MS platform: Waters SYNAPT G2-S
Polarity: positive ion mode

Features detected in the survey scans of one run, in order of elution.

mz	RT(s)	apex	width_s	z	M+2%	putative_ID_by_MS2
619.1886	457	2.3e4	26	-	-
619.3134	457	2.2e4	26	-	-
618.9388	457	1.8e4	26	2	-
782.7343	457	1.0e4	21	-	-
707.3577	457	9.9e3	30	-	-
642.3325	457	9.4e3	30	-	-
671.3465	457	9.3e3	21	-	-
733.3654	466	1.4e4	26	-	-
702.3529	466	1.0e4	35	1	-
621.5645	471	6.7e4	30	-	-
236.1252	471	5.1e4	12	-	-
689.3487	471	1.4e4	47	-	-
689.6006	471	1.2e4	21	-	-
565.6003	471	1.0e4	16	-	-
782.3968	471	8.5e3	25	-	-
711.3733	474	8.1e3	25	-	-
538.7774	478	1.9e4	21	-	-
538.5268	478	1.6e4	21	-	-
592.8039	478	1.4e4	21	-	-
677.3450	478	1.2e4	30	-	-
790.4040	478	1.0e4	21	-	-
593.1805	478	8.4e3	17	-	-
790.2368	478	8.1e3	21	-	-
778.3793	483	6.0e4	17	-	-
758.9658	492	6.5e4	17	-	-
758.7663	492	6.3e4	17	-	-
759.1656	492	5.3e4	26	-	-
759.3659	492	3.2e4	30	-	-
759.5667	492	1.6e4	42	-	-
688.3506	500	8.0e3	35	-	-
316.2108	504	8.3e3	16	-	-
785.3930	521	2.3e4	25	-	-
807.3737	521	1.1e4	17	-	-
779.3885	525	9.7e3	12	-	-
757.4023	525	8.5e3	26	1	-
273.1664	537	1.2e4	26	-	-
673.3584	537	8.5e3	25	-	-
779.3848	572	1.2e4	39	-	-
808.7435	581	1.2e5	14	-	-
770.3751	581	7.5e4	14	-	-
808.5432	581	3.4e4	27	-	-
735.3587	581	3.3e4	31	-	-
770.6117	581	2.8e4	18	-	-
770.0889	581	2.5e4	31	-	-
845.4104	581	2.3e4	40	-	-
735.4032	581	2.2e4	22	-	-
809.2468	581	1.4e4	22	-	-
769.3737	581	1.1e4	26	-	-
839.4520	585	5.6e4	17	-	-
799.4296	585	5.0e4	17	-	-
799.3810	585	4.8e4	31	1	-
763.3191	585	4.8e4	22	-	-
763.3650	585	4.3e4	22	-	-
839.5504	585	4.0e4	18	-	-
730.1757	585	3.4e4	22	-	-
839.2513	585	3.1e4	26	-	-
799.7620	585	3.0e4	26	-	-
832.4003	585	2.7e4	26	-	-
763.0011	585	2.6e4	17	-	-
799.7165	585	2.4e4	26	-	-
766.8776	585	2.4e4	22	2	-
755.8731	585	2.3e4	22	2	-
762.9611	585	2.2e4	27	-	-
756.1258	585	2.2e4	27	-	-
767.0013	585	2.2e4	22	-	-
767.1295	585	1.9e4	17	-	-
783.3871	585	1.6e4	18	-	-
730.3071	585	1.5e4	17	-	-
807.3901	585	1.4e4	44	-	-
726.3588	585	1.2e4	26	-	-
762.3622	585	1.0e4	34	-	-
756.5330	585	1.0e4	31	-	-
811.3925	585	9.0e3	22	-	-
765.5577	585	8.6e3	40	-	-
839.4014	590	4.9e4	31	1	17
763.1378	590	4.8e4	26	-	-
730.1328	590	3.7e4	17	-	-
799.3345	590	2.9e4	17	-	-
839.2006	590	2.0e4	35	-	-
799.8079	590	1.7e4	22	-	-
730.9123	590	1.5e4	27	-	-
809.3910	590	1.4e4	27	-	-
839.1541	590	1.3e4	22	-	-
793.3878	590	1.2e4	49	-	-
785.3882	590	1.2e4	22	-	-
646.3093	590	1.0e4	22	-	-
799.1908	590	8.4e3	22	-	-
763.3727	594	1.9e4	36	1	95
822.3960	594	1.2e4	40	-	-
786.3805	594	1.1e4	40	-	-
737.3588	594	9.6e3	31	-	-
842.4015	594	9.5e3	40	-	-
796.3792	594	8.9e3	49	-	-
705.0504	598	7.2e4	13	-	-
769.3282	598	6.3e4	26	-	-
756.3546	598	2.5e4	36	-	-
763.5464	598	1.6e4	18	-	-
763.6327	598	1.2e4	36	-	-
789.3759	598	1.1e4	45	-	-
746.3800	603	1.5e5	14	-	-
746.4636	603	1.5e5	14	-	-
746.2955	603	1.4e5	14	-	-
814.1409	603	1.3e5	14	-	-
814.2323	603	1.3e5	14	-	-
746.5469	603	1.2e5	14	-	-
814.0498	603	1.2e5	14	-	-
814.3232	603	1.0e5	14	-	-
689.0437	603	8.8e4	14	-	-
814.4142	603	7.8e4	14	-	-
813.8676	603	5.6e4	14	-	-
814.5056	603	5.3e4	14	-	-
764.9433	603	3.5e4	17	-	-
764.7997	603	3.5e4	14	-	-
765.0853	603	2.6e4	18	-	-
764.5122	603	2.4e4	22	-	-
842.9146	603	1.7e4	26	-	-
773.2302	603	1.6e4	18	-	-
765.2293	603	1.5e4	22	-	-
829.0552	603	1.4e4	18	-	-
788.3758	603	1.3e4	22	-	-
835.4092	607	2.6e4	31	-	-
846.4430	607	1.8e4	31	-	-
832.6985	607	1.5e4	18	-	-
843.0806	607	8.9e3	31	-	-
842.0466	616	2.4e4	27	-	-
841.8481	616	2.1e4	44	-	-
842.2469	616	1.7e4	18	2	-
814.4027	621	1.8e4	22	-	-
827.5333	621	1.7e4	22	-	-
814.2764	621	1.5e4	31	-	-
827.1401	621	1.3e4	18	-	-
827.5812	621	1.2e4	22	-	-
763.5023	621	1.1e4	22	-	-
792.4721	621	8.0e3	30	-	-
596.2966	625	2.1e4	26	-	-
462.2647	629	3.2e5	13	-	-
496.2696	637	7.9e4	18	-	-
478.2590	637	4.2e4	18	-	-	C26H40NO5S+
460.2487	637	2.1e4	18	-	-
822.8048	643	1.1e4	13	-	-
822.4269	643	1.0e4	21	-	-
462.2651	651	5.7e6	13	1	-
480.2749	651	1.0e6	13	-	-
576.2327	655	1.5e4	13	-	-
673.2252	659	2.2e4	35	1	-	C25H41N2O19+
489.3147	659	9.6e3	30	-	-
461.3056	664	8.9e3	18	-	-
542.2488	668	1.4e4	18	-	-
511.2996	668	1.2e4	26	-	-
355.2614	673	5.4e5	13	-	-
431.2743	673	4.4e5	13	-	-
373.2717	673	2.3e5	13	-	-
159.1164	673	1.8e4	34	-	-
391.2066	677	9.4e3	26	-	-
135.1167	677	8.2e3	16	-	-
473.3209	682	2.0e4	16	-	-
301.2146	682	1.7e4	21	-	-
439.3179	682	8.1e3	18	-	-
389.2667	685	1.2e4	21	-	-
399.3232	685	1.2e4	16	-	-
464.2804	689	8.0e5	16	1	-
522.2828	689	1.3e5	16	1	-
544.2645	689	1.0e5	16	-	-
504.2722	689	3.4e4	18	-	-
381.3132	689	1.0e4	30	-	-
288.2886	694	2.0e5	17	-	-
355.2614	694	3.7e4	17	1	-
413.3039	694	2.7e4	26	-	-
365.2753	694	1.2e4	14	-	-
495.3054	703	8.1e3	42	-	-
615.3494	706	2.4e4	17	1	-
840.0573	706	2.0e4	21	-	-
389.1917	706	1.5e4	12	-	-
335.2183	706	1.4e4	30	-	-
655.3413	706	1.3e4	30	1	-
844.0519	706	1.1e4	12	-	-
843.8534	706	1.0e4	16	-	-
370.2934	712	8.4e4	21	-	-
839.4560	712	5.3e4	16	1	-
839.6564	712	4.5e4	21	-	-
839.2556	712	4.5e4	21	1	-
359.2178	712	4.4e4	21	-	-
395.3286	712	3.3e4	12	-	-
839.8563	712	3.0e4	21	-	-
413.3390	712	2.3e4	12	-	-
839.0551	712	1.7e4	16	-	-
471.3425	712	1.4e4	25	-	-
578.3067	712	1.2e4	30	-	-
475.1377	715	3.0e4	42	1	17
403.2442	715	1.5e4	16	-	-
505.2708	715	1.2e4	12	-	-
445.2915	715	1.1e4	30	-	-
399.2123	715	8.1e3	30	1	-
613.3343	719	1.8e4	21	-	-
397.3098	719	1.8e4	21	1	-
119.0858	719	1.1e4	30	-	-
538.2847	719	1.1e4	12	-	-
351.2142	719	8.8e3	34	-	-
333.2027	719	8.6e3	25	-	-
282.2784	724	2.7e5	21	-	-
